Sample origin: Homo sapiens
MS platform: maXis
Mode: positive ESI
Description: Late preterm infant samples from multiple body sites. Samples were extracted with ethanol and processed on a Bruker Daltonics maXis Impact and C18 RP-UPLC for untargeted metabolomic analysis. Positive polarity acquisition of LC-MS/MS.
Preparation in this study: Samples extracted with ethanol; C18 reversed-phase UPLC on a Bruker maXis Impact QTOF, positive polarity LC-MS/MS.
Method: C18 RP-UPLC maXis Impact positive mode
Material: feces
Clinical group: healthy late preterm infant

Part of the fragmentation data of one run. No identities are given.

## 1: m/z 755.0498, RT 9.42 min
"m/z","rel. int. (%)"
"99.082","38"
"115.077","26"
"117.091","94"
"157.107","35"
"157.123","44"
"175.135","94"
"184.076","32"
"186.124","78"
"215.148","35"
"233.175","38"
"244.170","21"
"273.190","19"
"291.218","24"
"313.202","30"
"331.214","41"
"389.256","89"
"429.285","18"
"447.297","81"
"448.298","20"
"505.337","100"
"506.346","28"
"563.382","83"
"621.424","76"
"622.431","23"
"679.462","55"
"680.468","39"
"737.511","40"
"738.508","19"

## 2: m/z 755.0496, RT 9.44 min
"m/z","rel. int. (%)"
"81.034","21"
"99.082","16"
"115.077","28"
"117.092","99"
"157.105","53"
"157.123","35"
"175.135","62"
"184.075","24"
"186.126","55"
"215.147","25"
"233.176","50"
"313.199","20"
"331.215","44"
"371.241","22"
"389.255","88"
"390.252","19"
"447.296","100"
"448.300","22"
"503.321","16"
"505.339","80"
"506.345","24"
"563.383","68"
"564.386","25"
"621.423","63"
"622.422","17"
"679.465","56"
"737.503","43"
"738.510","20"

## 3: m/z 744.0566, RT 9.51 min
"m/z","rel. int. (%)"
"87.045","10"
"99.081","20"
"115.076","39"
"117.091","34"
"157.103","13"
"157.125","26"
"175.134","39"
"184.074","35"
"186.127","14"
"233.175","13"
"311.187","10"
"313.200","21"
"331.213","11"
"337.107","14"
"387.237","20"
"389.253","25"
"445.280","18"
"447.296","33"
"503.320","13"
"505.334","26"
"506.335","11"
"561.363","15"
"563.385","33"
"621.426","24"
"679.465","19"
"725.512","9"
"737.509","13"
"742.500","100"

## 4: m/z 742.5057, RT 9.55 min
"m/z","rel. int. (%)"
"87.046","5"
"115.077","3"
"117.091","3"
"157.122","2"
"175.132","2"
"184.075","5"
"200.124","2"
"203.131","2"
"231.157","2"
"233.172","2"
"313.205","2"
"337.105","4"
"341.192","2"
"365.136","3"
"387.242","3"
"389.255","3"
"447.295","3"
"505.336","3"
"506.344","2"
"563.374","2"
"622.440","2"
"679.464","4"
"719.493","3"
"720.001","2"
"737.504","2"
"738.512","2"
"739.519","2"
"742.503","100"

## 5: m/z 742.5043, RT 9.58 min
"m/z","rel. int. (%)"
"87.046","7"
"115.077","2"
"157.108","1"
"175.132","2"
"184.074","7"
"200.124","2"
"203.130","3"
"260.240","2"
"261.173","2"
"291.226","1"
"313.197","2"
"319.214","2"
"337.102","2"
"359.207","2"
"389.257","1"
"417.257","2"
"447.290","3"
"448.297","2"
"505.338","3"
"533.332","2"
"563.381","2"
"679.474","2"
"719.506","5"
"720.005","2"
"720.509","2"
"737.510","3"
"738.517","3"
"742.502","100"

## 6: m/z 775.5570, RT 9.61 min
"m/z","rel. int. (%)"
"87.046","14"
"99.081","20"
"115.075","27"
"117.092","100"
"157.105","22"
"157.122","26"
"175.135","62"
"176.138","13"
"184.076","15"
"186.126","28"
"233.175","40"
"313.204","19"
"331.213","20"
"371.244","13"
"389.254","58"
"445.279","12"
"447.297","56"
"448.298","12"
"505.338","66"
"506.340","18"
"561.359","14"
"563.384","52"
"564.381","15"
"621.422","39"
"679.468","38"
"680.468","13"
"737.504","31"
"738.517","14"

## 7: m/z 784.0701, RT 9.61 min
"m/z","rel. int. (%)"
"99.082","34"
"115.075","33"
"117.092","81"
"157.105","54"
"157.125","39"
"175.135","89"
"184.074","45"
"186.125","66"
"215.147","30"
"233.176","55"
"244.169","27"
"273.191","22"
"313.202","31"
"331.215","31"
"371.235","17"
"389.257","63"
"447.297","88"
"448.300","24"
"505.338","100"
"506.344","24"
"563.381","74"
"564.383","21"
"621.422","70"
"622.429","26"
"679.466","61"
"680.468","43"
"737.512","40"
"738.512","28"

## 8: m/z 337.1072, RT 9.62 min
"m/z","rel. int. (%)"
"335.182","7"
"337.108","100"

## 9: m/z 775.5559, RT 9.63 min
"m/z","rel. int. (%)"
"87.045","16"
"99.081","26"
"108.087","16"
"115.076","40"
"117.092","100"
"157.106","23"
"157.123","36"
"175.135","84"
"186.125","42"
"215.151","17"
"233.177","53"
"291.218","16"
"313.202","22"
"331.215","31"
"371.244","19"
"389.253","86"
"390.260","16"
"447.297","90"
"448.299","23"
"503.322","18"
"505.339","80"
"506.343","24"
"563.383","61"
"564.381","21"
"621.425","54"
"622.423","17"
"679.464","53"
"737.504","40"

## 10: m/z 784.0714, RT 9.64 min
"m/z","rel. int. (%)"
"99.081","35"
"115.077","40"
"117.093","97"
"157.105","40"
"157.124","48"
"175.135","97"
"184.074","24"
"186.126","56"
"215.146","34"
"233.177","54"
"244.167","21"
"273.190","26"
"291.220","28"
"313.198","36"
"331.209","39"
"371.240","19"
"389.254","65"
"447.297","100"
"448.299","27"
"505.339","95"
"563.382","97"
"564.389","27"
"621.424","79"
"622.428","31"
"679.467","79"
"680.466","19"
"737.508","54"
"738.513","25"

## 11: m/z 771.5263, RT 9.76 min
"m/z","rel. int. (%)"
"87.046","8"
"99.082","3"
"115.077","5"
"117.091","3"
"157.108","3"
"157.126","4"
"175.133","3"
"184.071","2"
"200.125","2"
"203.129","3"
"206.139","2"
"229.140","2"
"233.178","2"
"337.111","2"
"389.249","3"
"417.247","3"
"445.278","2"
"447.299","2"
"475.284","2"
"503.330","2"
"505.341","4"
"533.329","2"
"563.382","4"
"621.417","4"
"679.466","3"
"737.501","3"
"769.513","2"
"771.523","100"

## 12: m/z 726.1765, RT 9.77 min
"m/z","rel. int. (%)"
"87.044","7"
"99.083","5"
"115.076","7"
"117.091","16"
"157.124","5"
"175.135","6"
"186.125","9"
"351.230","5"
"380.247","8"
"380.751","5"
"389.255","10"
"409.273","9"
"438.293","13"
"438.793","9"
"447.295","8"
"467.311","7"
"467.814","5"
"496.336","9"
"496.837","6"
"505.341","9"
"525.359","10"
"554.371","6"
"554.879","5"
"563.379","7"
"621.422","5"
"679.469","9"
"680.472","5"
"726.174","100"

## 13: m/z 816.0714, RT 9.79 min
"m/z","rel. int. (%)"
"81.032","1"
"99.081","1"
"117.092","4"
"157.104","3"
"157.123","3"
"175.135","4"
"184.075","2"
"186.124","4"
"215.147","3"
"313.203","1"
"331.219","1"
"337.103","3"
"389.251","6"
"447.300","4"
"448.299","2"
"503.320","1"
"505.337","6"
"563.380","5"
"564.389","2"
"621.427","5"
"622.428","2"
"634.575","2"
"679.468","4"
"680.471","2"
"737.506","3"
"795.545","3"
"814.560","6"
"816.070","100"

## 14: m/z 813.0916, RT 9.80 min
"m/z","rel. int. (%)"
"81.034","26"
"99.080","43"
"117.091","96"
"157.109","50"
"157.123","72"
"175.134","70"
"184.072","52"
"186.126","61"
"215.148","50"
"233.173","41"
"273.187","27"
"291.221","33"
"331.210","25"
"337.110","39"
"389.252","87"
"390.257","27"
"447.295","78"
"505.338","82"
"506.341","29"
"563.377","100"
"564.386","32"
"621.423","89"
"622.420","25"
"679.466","80"
"680.462","25"
"737.508","59"
"738.515","26"
"795.556","28"

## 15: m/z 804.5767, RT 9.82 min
"m/z","rel. int. (%)"
"99.082","19"
"115.077","26"
"117.092","100"
"157.104","20"
"157.124","27"
"175.133","74"
"186.126","22"
"215.146","13"
"233.174","47"
"291.218","13"
"313.200","12"
"331.210","15"
"371.241","14"
"389.253","55"
"390.257","13"
"429.281","12"
"447.297","57"
"448.296","16"
"505.335","49"
"506.341","15"
"561.361","12"
"563.382","55"
"621.418","42"
"679.466","40"
"680.468","27"
"737.510","40"
"738.508","16"
"795.552","24"

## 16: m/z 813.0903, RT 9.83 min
"m/z","rel. int. (%)"
"99.081","22"
"115.077","21"
"117.091","80"
"157.104","49"
"157.123","36"
"175.134","69"
"186.127","68"
"215.147","35"
"233.176","41"
"313.201","24"
"331.211","17"
"389.255","67"
"445.278","22"
"447.298","91"
"448.294","26"
"505.341","99"
"506.338","27"
"561.363","20"
"563.380","100"
"564.378","25"
"621.424","86"
"622.428","31"
"679.463","69"
"680.471","29"
"737.509","55"
"738.517","18"
"795.553","42"
"796.557","21"

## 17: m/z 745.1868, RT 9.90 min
"m/z","rel. int. (%)"
"117.091","11"
"184.073","4"
"186.124","4"
"313.199","4"
"337.108","5"
"365.139","4"
"380.247","6"
"389.256","7"
"409.275","10"
"409.771","4"
"438.295","14"
"438.792","6"
"447.296","11"
"448.304","4"
"467.313","9"
"467.812","9"
"496.337","13"
"505.337","5"
"525.361","6"
"525.862","5"
"553.377","4"
"554.376","5"
"563.383","5"
"583.399","7"
"621.426","6"
"679.465","9"
"737.508","10"
"745.187","100"

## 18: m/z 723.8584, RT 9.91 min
"m/z","rel. int. (%)"
"87.042","32"
"108.087","62"
"115.076","46"
"117.091","100"
"157.105","40"
"157.123","56"
"175.133","100"
"186.124","50"
"233.175","44"
"313.197","38"
"337.105","45"
"380.248","53"
"389.255","89"
"409.274","55"
"409.770","66"
"438.302","37"
"438.790","40"
"447.293","48"
"467.313","32"
"496.337","35"
"496.838","40"
"505.344","48"
"554.381","38"
"554.875","35"
"563.379","80"
"612.425","41"
"621.412","32"
"679.464","58"

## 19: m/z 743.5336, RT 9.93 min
"m/z","rel. int. (%)"
"115.076","39"
"117.090","100"
"157.104","29"
"175.133","80"
"186.127","60"
"244.165","31"
"313.195","33"
"337.111","37"
"380.247","32"
"389.258","78"
"409.272","73"
"409.768","60"
"438.289","71"
"438.798","37"
"447.298","88"
"467.311","57"
"467.813","32"
"496.334","64"
"496.825","48"
"505.337","54"
"525.360","57"
"525.862","42"
"554.379","57"
"563.369","29"
"621.422","57"
"679.472","58"
"737.508","65"
"738.515","35"

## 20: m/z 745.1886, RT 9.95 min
"m/z","rel. int. (%)"
"99.080","3"
"117.093","9"
"175.134","5"
"184.074","4"
"186.125","7"
"233.179","4"
"331.209","4"
"337.106","4"
"380.250","7"
"389.256","4"
"409.271","9"
"437.279","4"
"438.293","13"
"438.791","6"
"447.298","7"
"467.314","9"
"496.336","11"
"496.831","4"
"505.340","9"
"525.357","8"
"525.857","5"
"554.374","5"
"563.375","4"
"621.420","8"
"679.470","8"
"737.516","9"
"738.508","4"
"745.186","100"

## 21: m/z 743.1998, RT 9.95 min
"m/z","rel. int. (%)"
"87.045","38"
"99.082","34"
"117.091","67"
"157.123","33"
"175.131","81"
"186.124","54"
"233.176","29"
"262.254","38"
"337.103","38"
"351.229","56"
"380.745","43"
"389.253","100"
"409.269","39"
"409.781","33"
"438.289","83"
"447.293","51"
"467.315","64"
"496.332","83"
"496.832","44"
"505.339","59"
"525.364","42"
"554.372","28"
"554.873","31"
"563.376","30"
"621.427","56"
"679.464","71"
"737.512","47"
"738.515","30"

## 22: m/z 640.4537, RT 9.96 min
"m/z","rel. int. (%)"
"173.154","4"
"264.272","13"
"265.274","6"
"283.283","3"
"325.201","7"
"337.105","15"
"640.451","100"

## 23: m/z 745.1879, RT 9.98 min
"m/z","rel. int. (%)"
"157.106","3"
"175.134","4"
"186.125","3"
"233.177","3"
"262.255","17"
"337.107","4"
"342.224","4"
"389.255","3"
"409.271","8"
"409.769","4"
"438.288","9"
"438.794","4"
"447.295","6"
"467.314","8"
"467.815","5"
"496.334","6"
"505.337","5"
"525.352","7"
"544.517","3"
"554.376","5"
"554.881","3"
"562.520","4"
"621.426","5"
"679.460","5"
"680.473","4"
"737.505","7"
"738.517","4"
"745.186","100"

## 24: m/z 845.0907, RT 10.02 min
"m/z","rel. int. (%)"
"117.092","5"
"157.104","5"
"157.122","3"
"175.132","4"
"186.125","3"
"206.141","2"
"215.147","2"
"233.177","3"
"313.199","2"
"331.210","2"
"337.115","1"
"389.254","4"
"445.283","1"
"447.294","5"
"448.311","1"
"505.337","6"
"506.340","1"
"561.380","1"
"563.382","5"
"564.387","2"
"621.420","6"
"679.465","3"
"680.467","2"
"737.510","4"
"738.508","2"
"795.556","2"
"843.583","11"
"845.093","100"

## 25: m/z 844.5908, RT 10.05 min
"m/z","rel. int. (%)"
"99.082","2"
"117.092","4"
"157.103","2"
"157.122","3"
"175.134","3"
"186.124","5"
"215.147","3"
"233.174","2"
"273.190","1"
"313.199","2"
"331.213","2"
"389.254","5"
"390.250","2"
"447.295","6"
"448.295","2"
"505.342","6"
"506.342","1"
"561.369","1"
"563.379","5"
"564.382","3"
"621.423","6"
"622.426","1"
"679.467","4"
"680.471","3"
"737.503","4"
"738.507","2"
"795.547","3"
"844.589","100"

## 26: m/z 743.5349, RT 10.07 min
"m/z","rel. int. (%)"
"99.081","44"
"117.092","83"
"157.123","55"
"175.136","58"
"186.125","66"
"233.176","45"
"262.252","77"
"351.225","42"
"351.733","42"
"371.238","42"
"380.246","55"
"389.254","95"
"409.275","59"
"438.288","87"
"438.794","63"
"447.297","71"
"467.311","100"
"467.813","50"
"496.331","74"
"496.834","56"
"505.340","98"
"525.352","81"
"554.381","78"
"554.879","43"
"563.381","63"
"621.420","92"
"679.467","93"
"737.506","86"

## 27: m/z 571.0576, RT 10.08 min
"m/z","rel. int. (%)"
"117.089","3"
"174.072","11"
"175.072","5"
"175.135","4"
"191.024","3"
"203.094","6"
"209.037","4"
"211.031","3"
"233.113","3"
"247.046","3"
"249.060","6"
"261.135","4"
"305.093","3"
"309.104","3"
"313.206","4"
"331.214","4"
"337.108","11"
"365.143","6"
"389.256","6"
"409.271","4"
"423.187","4"
"438.289","3"
"447.299","4"
"505.341","5"
"563.385","5"
"564.379","3"
"568.497","3"
"571.058","100"

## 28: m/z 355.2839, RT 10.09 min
"m/z","rel. int. (%)"
"87.047","5"
"353.172","6"
"355.284","100"

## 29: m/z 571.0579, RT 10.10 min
"m/z","rel. int. (%)"
"115.077","3"
"174.072","4"
"175.074","2"
"183.078","2"
"204.094","2"
"207.017","4"
"209.033","4"
"247.052","4"
"249.065","9"
"261.114","4"
"307.102","2"
"337.109","5"
"365.150","5"
"366.138","2"
"389.252","4"
"409.268","3"
"423.192","3"
"447.297","5"
"483.236","3"
"539.271","4"
"563.371","6"
"569.374","2"
"571.058","100"

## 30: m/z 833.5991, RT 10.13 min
"m/z","rel. int. (%)"
"99.080","15"
"101.097","9"
"115.078","11"
"117.092","33"
"157.104","21"
"157.124","27"
"175.136","37"
"186.124","16"
"215.166","10"
"233.176","22"
"331.208","9"
"371.241","11"
"389.256","24"
"447.297","35"
"503.324","9"
"505.336","25"
"563.381","24"
"621.420","29"
"622.430","12"
"679.461","24"
"680.475","13"
"737.505","13"
"738.516","12"
"795.547","14"
"829.565","24"
"830.064","100"
"830.568","56"
"831.067","22"

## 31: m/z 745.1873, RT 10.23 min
"m/z","rel. int. (%)"
"117.092","7"
"175.135","6"
"186.126","6"
"233.175","4"
"313.204","4"
"331.212","3"
"351.224","3"
"380.246","8"
"380.751","3"
"389.252","5"
"409.270","7"
"438.293","12"
"438.797","5"
"447.297","8"
"467.311","8"
"467.812","5"
"496.331","10"
"496.838","4"
"505.335","5"
"525.356","6"
"525.856","4"
"554.376","5"
"563.380","5"
"612.418","4"
"621.422","7"
"679.462","6"
"737.504","8"
"745.186","100"

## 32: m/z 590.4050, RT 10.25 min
"m/z","rel. int. (%)"
"115.079","2"
"117.092","2"
"155.077","4"
"174.075","4"
"175.070","2"
"175.132","2"
"186.125","2"
"203.095","3"
"209.034","2"
"232.114","2"
"249.061","3"
"261.140","3"
"307.110","2"
"311.294","2"
"313.200","2"
"331.210","2"
"365.142","3"
"371.246","2"
"380.247","2"
"387.237","2"
"389.258","5"
"409.268","2"
"423.190","3"
"438.297","3"
"447.294","7"
"505.337","5"
"563.378","5"
"590.405","100"

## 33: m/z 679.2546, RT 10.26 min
"m/z","rel. int. (%)"
"337.106","51"
"338.108","10"
"365.138","100"
"366.141","25"
"367.146","4"

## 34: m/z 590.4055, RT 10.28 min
"m/z","rel. int. (%)"
"99.082","2"
"117.091","2"
"155.080","2"
"174.072","3"
"175.072","2"
"203.093","3"
"204.093","2"
"207.018","3"
"209.029","2"
"232.114","2"
"233.114","1"
"247.053","3"
"249.063","5"
"307.103","3"
"365.149","2"
"371.241","1"
"389.248","3"
"409.268","3"
"409.767","2"
"429.284","2"
"438.292","2"
"447.289","4"
"505.342","3"
"506.340","1"
"539.278","2"
"563.380","4"
"564.386","2"
"590.405","100"

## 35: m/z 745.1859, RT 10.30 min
"m/z","rel. int. (%)"
"117.092","7"
"175.134","5"
"186.125","5"
"233.178","3"
"273.188","3"
"313.199","4"
"351.226","5"
"371.244","3"
"380.249","7"
"389.254","6"
"409.272","7"
"409.770","6"
"438.288","9"
"438.791","4"
"447.297","9"
"467.312","12"
"467.811","3"
"496.335","9"
"505.338","6"
"525.357","7"
"525.855","5"
"554.375","4"
"563.381","7"
"621.420","6"
"679.463","7"
"737.505","9"
"738.512","4"
"745.185","100"

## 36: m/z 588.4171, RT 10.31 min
"m/z","rel. int. (%)"
"115.077","40"
"117.092","81"
"174.074","89"
"175.070","26"
"175.135","28"
"203.094","79"
"232.113","42"
"233.117","40"
"247.048","29"
"249.062","29"
"261.138","35"
"262.134","28"
"313.199","39"
"342.726","26"
"380.244","28"
"380.746","43"
"389.254","62"
"409.272","34"
"429.280","28"
"438.288","35"
"447.295","100"
"467.314","44"
"481.227","26"
"496.337","27"
"505.334","47"
"558.021","74"
"563.378","59"
"586.046","25"

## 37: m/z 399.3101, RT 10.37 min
"m/z","rel. int. (%)"
"115.967","9"
"116.974","10"
"117.959","8"
"133.974","10"
"144.137","4"
"396.420","19"
"397.296","6"
"397.429","13"
"399.311","100"

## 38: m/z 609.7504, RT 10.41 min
"m/z","rel. int. (%)"
"117.090","3"
"174.073","5"
"203.096","5"
"232.116","5"
"247.050","3"
"249.063","4"
"261.141","3"
"313.197","3"
"351.734","4"
"365.143","3"
"389.254","5"
"409.767","3"
"445.278","4"
"447.299","5"
"467.309","7"
"505.337","5"
"525.355","3"
"563.384","4"
"609.751","100"

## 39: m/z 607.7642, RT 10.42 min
"m/z","rel. int. (%)"
"117.092","89"
"117.958","40"
"157.125","53"
"175.130","69"
"177.129","61"
"203.098","85"
"232.116","89"
"233.180","51"
"261.135","50"
"313.203","50"
"351.229","57"
"365.146","52"
"380.754","40"
"387.240","47"
"389.253","100"
"438.298","72"
"445.277","45"
"447.295","99"
"467.805","41"
"496.332","70"
"503.318","45"
"505.338","61"
"506.339","42"
"563.390","56"
"605.418","47"

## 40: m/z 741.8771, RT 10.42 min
"m/z","rel. int. (%)"
"115.076","27"
"117.093","64"
"157.103","32"
"175.132","38"
"186.125","41"
"233.175","28"
"380.248","76"
"380.751","26"
"389.251","45"
"409.268","100"
"409.769","27"
"438.294","63"
"438.794","35"
"447.295","72"
"467.313","82"
"467.814","48"
"496.331","60"
"496.840","61"
"505.337","59"
"525.355","56"
"554.372","40"
"554.876","28"
"563.381","63"
"583.397","41"
"583.899","32"
"621.424","44"
"679.457","34"
"737.502","58"

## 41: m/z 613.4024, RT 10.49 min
"m/z","rel. int. (%)"
"155.079","14"
"174.073","38"
"175.071","13"
"203.093","31"
"207.016","14"
"209.033","22"
"232.115","24"
"247.047","15"
"249.064","30"
"261.137","13"
"307.105","17"
"309.107","16"
"365.144","17"
"367.144","11"
"389.249","14"
"423.194","21"
"425.191","11"
"447.292","14"
"481.232","15"
"505.339","18"
"539.271","11"
"563.375","19"
"597.316","14"
"609.753","50"
"610.085","100"
"610.347","27"
"610.424","50"
"610.757","10"

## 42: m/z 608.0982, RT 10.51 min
"m/z","rel. int. (%)"
"99.079","17"
"117.092","55"
"155.079","53"
"161.083","28"
"174.072","100"
"175.132","20"
"183.078","26"
"203.093","77"
"204.094","18"
"232.115","53"
"233.110","23"
"249.063","28"
"261.137","43"
"262.135","29"
"307.108","27"
"331.211","22"
"351.222","17"
"371.241","19"
"389.254","38"
"438.293","35"
"447.296","55"
"448.301","26"
"467.312","39"
"481.237","19"
"505.336","43"
"506.343","19"
"539.277","23"
"563.379","52"

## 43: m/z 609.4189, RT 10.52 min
"m/z","rel. int. (%)"
"117.091","4"
"155.081","3"
"174.074","8"
"175.073","3"
"175.134","3"
"203.093","5"
"204.093","4"
"232.115","6"
"233.112","3"
"247.047","3"
"249.066","5"
"261.134","2"
"290.158","3"
"307.106","3"
"313.200","2"
"365.148","3"
"389.250","6"
"409.267","3"
"423.193","3"
"438.292","3"
"447.293","7"
"481.233","3"
"496.333","3"
"505.336","7"
"525.356","4"
"563.385","4"
"597.321","3"
"609.418","100"

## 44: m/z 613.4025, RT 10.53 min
"m/z","rel. int. (%)"
"174.074","14"
"175.070","7"
"203.094","8"
"204.091","6"
"207.016","6"
"209.034","7"
"232.116","11"
"247.050","9"
"249.065","15"
"261.135","7"
"289.096","5"
"307.105","9"
"365.146","9"
"367.140","6"
"389.251","7"
"423.193","10"
"447.295","8"
"481.230","6"
"505.339","12"
"539.278","8"
"563.382","15"
"597.315","7"
"609.418","5"
"609.752","45"
"610.085","100"
"610.341","12"
"610.422","42"
"610.761","19"

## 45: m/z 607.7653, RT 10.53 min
"m/z","rel. int. (%)"
"115.076","35"
"117.093","33"
"155.080","47"
"174.073","100"
"175.071","23"
"175.135","25"
"177.127","15"
"186.124","21"
"203.094","40"
"232.115","62"
"233.116","25"
"249.061","40"
"313.197","21"
"331.208","16"
"351.230","29"
"351.733","15"
"365.150","22"
"389.254","52"
"409.268","26"
"438.290","44"
"447.299","62"
"448.298","18"
"467.313","29"
"496.340","26"
"496.833","23"
"505.340","58"
"506.345","26"
"563.375","43"

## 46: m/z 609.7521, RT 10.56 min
"m/z","rel. int. (%)"
"117.092","4"
"174.074","4"
"175.072","2"
"175.133","2"
"203.094","3"
"232.114","2"
"247.050","3"
"249.065","3"
"261.135","2"
"331.211","2"
"351.226","2"
"365.147","2"
"371.248","2"
"380.245","3"
"389.250","5"
"409.269","2"
"409.777","2"
"438.291","2"
"447.293","8"
"448.300","3"
"467.314","2"
"467.814","2"
"496.332","2"
"505.336","7"
"506.345","2"
"539.281","2"
"563.379","6"
"609.751","100"

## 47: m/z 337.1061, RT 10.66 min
"m/z","rel. int. (%)"
"335.189","13"
"337.107","100"

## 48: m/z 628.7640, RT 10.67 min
"m/z","rel. int. (%)"
"99.081","2"
"115.076","2"
"117.091","4"
"174.072","3"
"175.133","3"
"186.124","2"
"203.092","4"
"232.115","2"
"233.177","4"
"261.139","2"
"331.210","3"
"371.243","3"
"380.247","5"
"389.254","6"
"390.257","2"
"409.274","4"
"438.290","3"
"447.294","6"
"448.300","3"
"467.314","2"
"505.335","7"
"525.355","3"
"563.379","5"
"564.385","2"
"597.313","2"
"621.416","6"
"622.421","3"
"628.764","100"

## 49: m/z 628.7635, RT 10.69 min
"m/z","rel. int. (%)"
"117.092","3"
"174.072","5"
"175.132","3"
"203.094","3"
"232.115","2"
"233.178","2"
"249.064","2"
"261.137","2"
"313.201","2"
"331.212","2"
"351.230","3"
"371.245","2"
"380.253","4"
"389.253","5"
"409.271","3"
"438.290","4"
"438.792","2"
"447.295","7"
"448.296","2"
"467.311","5"
"467.808","2"
"496.335","3"
"505.338","6"
"525.352","2"
"563.379","5"
"621.421","6"
"622.431","2"
"628.765","100"

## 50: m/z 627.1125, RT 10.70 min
"m/z","rel. int. (%)"
"115.076","7"
"117.093","10"
"157.105","9"
"174.073","8"
"175.134","11"
"186.125","8"
"203.095","8"
"313.197","8"
"351.224","11"
"371.244","9"
"380.250","14"
"389.254","19"
"409.268","14"
"409.770","12"
"438.291","19"
"438.793","10"
"447.294","26"
"467.312","15"
"496.336","7"
"496.835","8"
"505.335","20"
"525.354","8"
"542.012","7"
"563.378","21"
"621.420","24"
"623.032","10"
"624.036","100"
"625.039","14"

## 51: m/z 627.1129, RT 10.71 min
"m/z","rel. int. (%)"
"99.082","8"
"117.092","14"
"174.072","10"
"175.133","9"
"186.125","7"
"203.095","12"
"232.114","6"
"233.174","7"
"249.065","6"
"313.199","8"
"331.208","7"
"380.250","15"
"389.253","20"
"409.270","16"
"409.770","9"
"438.291","18"
"447.292","27"
"467.310","17"
"496.327","9"
"505.336","20"
"525.354","7"
"542.010","12"
"563.377","24"
"621.421","22"
"622.423","7"
"623.035","9"
"624.038","100"
"625.041","15"
